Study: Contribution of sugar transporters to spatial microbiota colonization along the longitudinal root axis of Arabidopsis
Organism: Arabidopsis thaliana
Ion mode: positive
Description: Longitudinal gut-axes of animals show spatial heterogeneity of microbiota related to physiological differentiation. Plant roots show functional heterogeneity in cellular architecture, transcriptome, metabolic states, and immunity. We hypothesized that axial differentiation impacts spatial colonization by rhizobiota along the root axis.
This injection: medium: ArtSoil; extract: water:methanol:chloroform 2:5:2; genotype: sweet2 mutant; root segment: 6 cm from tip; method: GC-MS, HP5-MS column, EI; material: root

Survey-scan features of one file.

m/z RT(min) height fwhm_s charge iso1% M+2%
146.1 13.26 4.4e3 3 - - -
160.0 13.26 1.4e3 3 - - -
186.0 13.27 9.4e3 3 1 17 -
174.1 13.27 6.2e3 2 - - -
172.0 13.27 1.5e3 3 - - -
188.0 13.30 1.8e3 2 - - -
257.1 13.30 1.6e3 2 - - -
217.1 13.34 4.3e3 2 1 27 -
392.2 13.35 2.1e3 2 1 30 20
271.2 13.37 2.4e3 2 1 28 -
295.0 13.38 3.6e3 2 1 25 18
217.0 13.41 4.3e3 3 - - -
394.1 13.41 1.7e3 3 - - -
87.0 13.41 1.6e3 3 - - -
205.0 13.42 5.5e3 3 1 20 -
189.0 13.42 1.4e3 3 - - -
103.0 13.42 6.1e3 3 - - -
116.0 13.42 9.2e3 3 - - -
101.0 13.42 3.8e3 3 - - -
145.0 13.42 1.6e3 2 - - -
88.0 13.42 1.4e3 3 - - -
161.1 13.43 3.8e3 2 1 14 -
104.0 13.43 1.5e3 3 - - -
345.1 13.43 1.8e3 2 - - -
349.2 13.48 3.5e3 3 - - -
259.1 13.48 5.0e3 3 1 27 16
231.1 13.48 2.9e3 4 - - -
350.1 13.48 1.5e3 2 - - -
100.0 13.50 9.1e3 2 - - -
341.1 13.50 2.0e3 4 1 38 -
187.0 13.50 1.6e3 3 - - -
186.1 13.51 5.3e3 2 - - -
319.1 13.51 5.1e3 2 1 34 22
103.0 13.51 1.0e4 3 1 14 -
292.1 13.51 1.0e4 2 - - -
307.1 13.51 5.2e3 2 1 32 18
189.0 13.51 4.9e3 3 - - -
294.1 13.51 1.7e3 3 1 32 -
306.1 13.51 1.6e3 3 - - -
333.1 13.51 1.2e4 3 1 37 24
117.0 13.51 8.1e3 3 - - -
293.1 13.51 4.1e3 2 - - -
305.1 13.51 2.6e3 3 - - -
394.2 13.52 5.9e3 2 - - -
395.1 13.52 2.6e3 2 - - -
393.2 13.52 2.2e3 3 - - -
277.1 13.52 1.7e3 3 - - -
322.1 13.52 1.4e3 3 1 33 -
511.3 13.52 1.4e3 3 - - -
396.1 13.52 1.3e3 3 1 41 -
315.1 13.53 3.2e3 1 1 30 -
445.1 13.53 2.1e3 2 - - -
256.0 13.53 1.6e3 1 - - -
357.1 13.53 9.9e3 2 1 26 19
101.0 13.53 5.0e3 5 - - -
211.0 13.53 2.8e3 2 - - -
370.1 13.53 1.9e3 2 - - -
276.0 13.54 1.8e3 2 - - -
188.1 13.55 4.7e3 2 - - -
392.2 13.55 3.3e3 2 - - -
112.0 13.55 2.8e3 2 - - -
70.0 13.55 1.7e3 6 - - -
303.1 13.55 1.7e3 4 - - -
229.1 13.56 1.2e4 2 - - -
145.1 13.56 9.5e3 2 - - -
100.0 13.56 9.4e3 2 - - -
227.1 13.56 9.0e3 2 - - -
139.0 13.56 8.7e3 2 - - -
114.0 13.56 7.6e3 2 - - -
130.0 13.56 5.5e3 3 - - -
72.1 13.56 4.4e3 4 - - -
362.2 13.56 4.3e3 2 1 32 21
84.0 13.56 4.0e3 3 - - -
302.1 13.56 3.7e3 2 - - -
244.1 13.56 3.2e3 2 - - -
173.1 13.56 3.0e3 2 - - -
272.1 13.56 2.5e3 2 - - -
172.0 13.56 2.4e3 2 - - -
61.0 13.56 2.1e3 4 - - -
86.1 13.56 2.1e3 2 - - -
98.0 13.56 1.8e3 2 - - -
202.0 13.56 1.6e3 2 - - -
90.0 13.56 1.4e3 3 - - -
274.0 13.56 1.4e3 2 - - -
214.0 13.56 1.3e3 2 - - -
347.2 13.56 1.2e4 2 1 29 15
126.0 13.56 1.1e4 2 - - -
204.1 13.56 6.5e3 3 - - -
116.0 13.56 5.9e3 2 - - -
301.1 13.56 5.6e3 3 - - -
142.1 13.56 5.1e3 2 - - -
132.0 13.56 4.8e3 3 - - -
273.1 13.56 4.0e3 2 - - -
228.1 13.56 3.9e3 2 - - -
344.2 13.56 3.8e3 2 - - -
154.1 13.56 3.7e3 3 - - -
140.0 13.56 2.8e3 2 - - -
102.0 13.56 2.4e3 5 - - -
174.0 13.56 1.5e3 3 - - -
115.0 13.56 6.1e3 3 - - -
230.1 13.56 5.7e3 2 - - -
83.1 13.56 3.8e3 3 - - -
258.1 13.56 3.4e3 3 - - -
153.0 13.56 1.7e3 3 - - -
134.0 13.57 3.2e3 4 - - -
89.0 13.57 2.6e3 4 - - -
144.0 13.57 2.2e3 3 - - -
85.0 13.57 2.1e3 4 - - -
231.1 13.57 4.1e3 2 - - -
221.0 13.57 3.7e3 2 - - -
291.1 13.57 3.3e3 3 - - -
159.0 13.57 3.0e3 2 - - -
99.0 13.57 2.2e3 4 - - -
135.0 13.57 2.1e3 4 - - -
271.1 13.57 1.9e3 2 - - -
175.0 13.57 1.5e3 2 - - -
111.0 13.57 1.4e3 2 - - -
183.0 13.57 1.4e3 2 - - -
129.0 13.57 1.1e4 2 - - -
169.1 13.57 6.9e3 2 - - -
143.0 13.57 5.9e3 2 - - -
243.1 13.57 5.1e3 2 - - -
113.0 13.57 4.0e3 3 - - -
163.0 13.57 3.5e3 2 - - -
318.1 13.57 3.3e3 2 - - -
345.1 13.57 3.1e3 2 - - -
317.1 13.57 2.7e3 2 - - -
255.0 13.57 2.7e3 2 - - -
215.0 13.57 2.4e3 2 - - -
319.1 13.57 2.3e3 2 - - -
81.0 13.57 2.0e3 2 - - -
259.0 13.57 1.8e3 2 - - -
141.0 13.57 1.7e3 3 - - -
170.0 13.57 1.6e3 2 - - -
119.0 13.58 2.2e3 3 - - -
177.0 13.58 2.0e3 2 - - -
435.2 13.58 1.6e3 1 1 41 22
331.1 13.58 5.5e3 2 - - -
332.0 13.58 2.1e3 2 - - -
346.1 13.58 2.6e3 2 - - -
269.0 13.58 1.5e3 2 - - -
253.0 13.59 9.4e3 2 1 30 -
309.1 13.59 1.6e3 2 1 26 -
333.1 13.62 1.5e3 4 - - -
292.1 13.62 5.7e3 3 1 32 17
204.1 13.63 5.8e3 2 - - -
146.1 13.66 1.7e3 2 - - -
71.0 13.66 2.6e3 4 - - -
93.0 13.68 1.6e3 3 - - -
152.0 13.68 2.9e3 2 - - -
111.0 13.68 2.0e3 3 - - -
103.0 13.68 9.3e3 2 - - -
251.1 13.68 7.7e3 1 1 26 -
317.1 13.68 5.9e3 2 1 30 18
201.1 13.68 5.0e3 2 1 20 -
104.0 13.68 3.7e3 2 - - -
140.0 13.68 3.4e3 1 - - -
193.0 13.68 2.2e3 2 - - -
107.0 13.68 1.4e3 3 - - -
178.0 13.68 1.4e3 2 - - -
221.0 13.69 1.0e4 2 1 19 13
188.0 13.69 2.9e3 2 - - -
257.1 13.69 2.9e3 3 - - -
310.1 13.69 2.6e3 1 1 26 16
135.0 13.69 2.3e3 2 - - -
115.9 13.69 2.0e3 3 - - -
118.0 13.69 1.4e3 2 - - -
177.0 13.69 1.4e3 2 - - -
247.1 13.69 3.0e3 3 1 25 28
97.0 13.69 2.5e3 4 - - -
192.0 13.69 1.3e3 2 - - -
299.0 13.70 2.1e3 3 - - -
205.0 13.73 2.8e3 3 - - -
277.1 13.73 1.4e3 3 - - -
146.1 13.74 1.9e3 3 - - -
292.1 13.74 1.1e4 2 1 31 18
305.1 13.74 2.4e3 2 1 29 -
333.1 13.74 2.0e3 2 - - -
307.1 13.75 2.4e3 3 - - -
204.0 13.79 1.9e3 2 - - -
94.0 13.81 8.7e3 3 - - -
65.0 13.82 8.8e3 3 - - -
63.0 13.82 1.7e3 3 - - -
107.0 13.82 5.9e3 3 - - -
119.0 13.82 5.9e3 3 - - -
103.0 13.82 7.6e3 3 - - -
92.0 13.82 3.2e3 3 - - -
66.0 13.83 5.6e3 9 - - -
128.1 13.84 6.5e3 2 - - -
244.1 13.84 5.5e3 2 - - -
218.1 13.84 1.9e3 3 - - -
156.0 13.84 1.8e3 2 - - -
172.1 13.84 3.0e3 2 - - -
276.1 13.84 3.0e3 4 1 25 18
258.1 13.84 2.9e3 2 - - -
245.1 13.84 1.7e3 2 - - -
154.0 13.84 1.5e3 2 - - -
219.0 13.84 1.5e3 3 - - -
334.2 13.85 9.5e3 2 1 32 16
89.0 13.85 2.3e3 6 - - -
